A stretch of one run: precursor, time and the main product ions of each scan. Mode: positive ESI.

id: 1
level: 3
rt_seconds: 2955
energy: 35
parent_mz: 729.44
moz: [251.282,256.304,560.973,617.255,628.125,653.431,674.429,693.258,695.463,705.600,711.738]
int: [0.07,0.05,0.19,0.13,0.09,1.00,0.27,0.13,0.08,0.25,0.57]

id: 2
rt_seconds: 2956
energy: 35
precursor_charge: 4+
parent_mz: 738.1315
moz: [711.588,722.995,729.558,881.050,886.988,887.648,914.666,920.745,1942.246,1946.849,1956.982,1960.214,1983.113,1993.009]
int: [0.48,0.13,1.00,0.07,0.20,0.08,0.07,0.18,0.19,0.16,0.91,0.43,0.16,0.29]

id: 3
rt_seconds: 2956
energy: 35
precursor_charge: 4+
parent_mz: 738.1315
moz: [710.321,711.580,721.075,729.370,887.124,914.602,1876.664,1936.945,1946.955,1949.283,1954.130,1978.216,1980.392,1981.860]
int: [0.10,0.23,0.14,0.47,0.28,0.12,0.13,0.21,0.11,0.13,0.14,0.47,0.36,1.00]

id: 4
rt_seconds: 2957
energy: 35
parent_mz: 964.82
moz: [307.255,493.402,585.737,670.325,697.521,767.012,828.092,849.804,897.064,922.812,928.383,937.697,944.273,948.463]
int: [0.29,0.10,0.13,0.06,0.15,0.35,0.18,0.50,0.88,0.08,0.08,0.07,0.11,1.00]

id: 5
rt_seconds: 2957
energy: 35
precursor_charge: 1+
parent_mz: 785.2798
moz: [329.130,448.132,478.294,479.480,480.252,538.035,584.545,702.447,716.456,753.435,757.145,762.329,769.303,770.831]
int: [0.23,0.19,1.00,0.57,0.47,0.12,0.12,0.25,0.31,0.25,0.15,0.24,0.45,0.27]

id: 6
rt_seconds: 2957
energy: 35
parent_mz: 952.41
moz: [404.724,474.432,594.220,609.199,730.374,766.469,799.110,849.594,856.595,863.313,889.717,920.033,933.987,935.238]
int: [0.37,0.45,0.52,0.29,0.93,0.31,0.39,0.28,0.53,0.32,0.78,1.00,0.49,0.32]

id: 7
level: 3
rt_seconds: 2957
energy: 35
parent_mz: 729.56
moz: [256.173,258.610,511.714,517.664,558.557,560.989,563.080,647.227,653.648,663.802,676.123,685.434]
int: [0.61,0.12,0.87,1.00,0.10,0.56,0.28,0.71,0.51,0.08,0.16,0.72]

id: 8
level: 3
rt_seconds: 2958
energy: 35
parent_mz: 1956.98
moz: [1590.229,1835.689,1850.130,1869.954,1883.018,1886.452,1899.164,1902.181,1916.378,1919.112,1925.662,1936.172,1944.108,1953.445]
int: [0.13,0.04,0.20,0.07,0.47,1.00,0.31,0.04,0.04,0.14,0.07,0.18,0.07,0.54]

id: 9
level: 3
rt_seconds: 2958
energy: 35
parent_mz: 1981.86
moz: [1865.305,1899.917,1909.628,1910.459,1912.482,1923.958,1932.641,1950.806,1951.822,1953.492,1962.716,1971.396,1975.322,1977.016]
int: [0.67,0.31,1.00,0.49,0.67,0.33,0.49,0.34,0.48,0.34,0.29,0.95,0.28,0.56]

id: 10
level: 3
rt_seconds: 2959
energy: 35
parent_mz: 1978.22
moz: [1790.808,1846.885,1848.395,1870.127,1883.802,1905.397,1949.225,1955.195,1956.465,1961.199,1964.141,1964.962,1970.996,1974.263]
int: [0.08,0.05,0.05,0.06,1.00,0.13,0.10,0.18,0.23,0.08,0.05,0.05,0.10,0.69]

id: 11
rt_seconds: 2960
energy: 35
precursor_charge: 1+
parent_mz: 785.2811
moz: [478.366,656.373,767.409]
int: [1.00,0.05,0.03]

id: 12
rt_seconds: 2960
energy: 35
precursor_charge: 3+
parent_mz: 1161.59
moz: [892.402,1053.226,1266.853,1295.361,1344.719,1376.691,1588.147,1923.958,1932.906,1972.580,1974.001,1981.707,1983.526,1985.050]
int: [0.30,0.28,0.43,0.93,0.38,0.39,0.29,0.79,0.48,1.00,0.64,0.50,0.37,0.93]

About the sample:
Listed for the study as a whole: food metagenome, blank sample
Acquired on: LTQ-FT (Thermo Fisher Scientific)
Sample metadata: food: Pork sausage Vienna; organism: food metagenome
Project: Untargeted metabolome analysis of foods using LC-MS (1)
Repository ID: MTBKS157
